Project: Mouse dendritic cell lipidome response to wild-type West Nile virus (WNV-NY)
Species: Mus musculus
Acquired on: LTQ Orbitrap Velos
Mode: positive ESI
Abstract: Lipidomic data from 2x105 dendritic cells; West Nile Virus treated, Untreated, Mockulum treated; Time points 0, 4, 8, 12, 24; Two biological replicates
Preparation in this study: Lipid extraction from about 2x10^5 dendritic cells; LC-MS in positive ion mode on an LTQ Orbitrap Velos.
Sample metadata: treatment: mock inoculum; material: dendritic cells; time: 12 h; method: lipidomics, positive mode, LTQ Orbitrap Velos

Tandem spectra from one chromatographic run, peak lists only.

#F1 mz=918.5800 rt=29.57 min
m/e	INTENSITY
581.358	7
599.715	5
637.275	100
638.367	32
639.375	39
901.565	8

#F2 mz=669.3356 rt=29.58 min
m/e	INTENSITY
117.011	17
147.022	6
175.017	8
181.027	27
231.080	7
283.112	7
313.122	12
321.031	13
331.133	100
369.185	39
377.094	43
387.196	33
433.158	61
621.315	8

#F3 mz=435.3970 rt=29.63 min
m/e	INTENSITY
154.129	41
171.145	100
417.499	6
418.394	69

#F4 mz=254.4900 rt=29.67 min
m/e	INTENSITY
107.045	93
183.820	100

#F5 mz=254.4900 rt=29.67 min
m/e	INTENSITY
137.123	5
142.158	5
165.187	15
168.080	8
219.208	100

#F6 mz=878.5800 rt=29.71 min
m/e	INTENSITY
531.607	4
577.654	7
578.551	4
579.667	4
605.721	6
621.467	22
622.421	61
623.393	100
624.152	5
843.588	4
860.920	12
861.664	5
869.765	6

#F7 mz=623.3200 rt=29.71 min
m/e	INTENSITY
147.118	1
377.092	1
433.158	4
434.161	8
435.163	4
623.322	100

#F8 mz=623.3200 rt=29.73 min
m/e	INTENSITY
271.168	6
272.152	9
335.163	7
336.141	9
337.236	8
417.128	26
433.186	39
434.162	63
435.162	17
454.153	7
510.218	24
511.205	35
566.316	42
567.285	100

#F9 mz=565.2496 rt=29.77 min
m/e	INTENSITY
271.199	9
279.177	4
281.263	6
309.313	13
335.139	15
346.167	7
347.214	10
453.136	8
509.223	100
547.505	5

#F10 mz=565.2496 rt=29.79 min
m/e	INTENSITY
271.254	9
279.082	5
281.285	7
309.317	9
335.142	16
346.177	6
347.238	8
453.227	5
509.205	100
547.562	4

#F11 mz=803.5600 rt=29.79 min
m/e	INTENSITY
133.087	24
177.113	5
283.265	100
284.268	83

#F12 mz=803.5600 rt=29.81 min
m/e	INTENSITY
219.096	30
220.091	23
221.048	8
283.219	25
284.198	23
785.373	9
786.544	100

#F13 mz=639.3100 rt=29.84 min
m/e	INTENSITY
331.133	11
377.095	5
387.196	11
394.092	7
395.094	7
433.157	16
526.187	13
527.190	26
582.251	23
583.253	100
639.317	21

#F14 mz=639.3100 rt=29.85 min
m/e	INTENSITY
433.163	11
581.388	7
582.369	63
583.264	100
584.056	4

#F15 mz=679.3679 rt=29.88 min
m/e	INTENSITY
93.873	9
144.092	11
184.075	52
190.849	10
256.262	33
327.255	10
344.419	11
457.177	11
467.993	11
538.849	10
565.259	13
621.314	100
637.268	12
665.749	10

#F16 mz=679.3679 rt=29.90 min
m/e	INTENSITY
621.330	100
622.342	7
623.395	12

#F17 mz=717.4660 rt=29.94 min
m/e	INTENSITY
102.888	6
117.158	6
135.082	13
149.099	7
163.080	5
184.075	44
191.144	100
192.147	18
228.005	6
378.778	5
501.568	6
525.734	6
600.017	6
717.472	9

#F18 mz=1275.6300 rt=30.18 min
m/e	INTENSITY
525.171	11
526.224	13
527.212	6
581.235	26
582.275	34
583.309	21
637.335	69
638.380	100
639.397	61

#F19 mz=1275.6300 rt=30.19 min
m/e	INTENSITY
525.275	17
526.262	21
527.340	9
581.261	42
582.372	45
583.359	25
637.363	82
638.363	100
639.350	76

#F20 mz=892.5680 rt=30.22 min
m/e	INTENSITY
256.266	13
337.025	4
525.186	15
581.247	100
637.311	40

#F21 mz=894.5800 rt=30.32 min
m/e	INTENSITY
637.318	19
638.370	70
639.310	100

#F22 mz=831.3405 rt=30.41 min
m/e	INTENSITY
116.969	28
184.075	13
195.037	100
311.297	6
469.108	7
525.168	6

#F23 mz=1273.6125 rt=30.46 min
m/e	INTENSITY
525.243	14
581.265	37
637.345	100

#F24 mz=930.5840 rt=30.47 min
m/e	INTENSITY
273.716	5
294.288	39
311.253	100
428.840	6
443.395	8
529.165	6
637.464	22
649.488	25
680.540	5
742.701	8
830.715	9
858.646	6
874.676	7
921.346	18

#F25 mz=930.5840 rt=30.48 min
m/e	INTENSITY
294.197	53
311.337	100
312.285	17
353.136	9
443.147	18
460.396	11
582.909	9
612.277	12
637.381	65
649.405	55
679.721	10
742.541	7
878.995	17
921.542	16

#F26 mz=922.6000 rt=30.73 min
m/e	INTENSITY
638.401	24
639.424	66
640.353	100
641.376	70

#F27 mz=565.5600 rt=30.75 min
m/e	INTENSITY
282.196	48
283.227	100
284.202	53

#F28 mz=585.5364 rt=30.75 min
m/e	INTENSITY
220.192	6
444.202	45
444.941	10
527.370	5
528.188	51
529.199	100
530.290	5
568.446	5

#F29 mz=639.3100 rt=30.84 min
m/e	INTENSITY
394.093	8
395.095	6
526.187	11
527.191	25
582.251	23
583.253	100
639.317	20

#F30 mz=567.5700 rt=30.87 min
m/e	INTENSITY
211.138	15
271.252	22
282.304	21
283.284	100
284.309	79
285.309	63
286.264	29
359.272	15
433.199	25
495.523	26
509.530	38
511.318	86
529.331	36
549.405	95
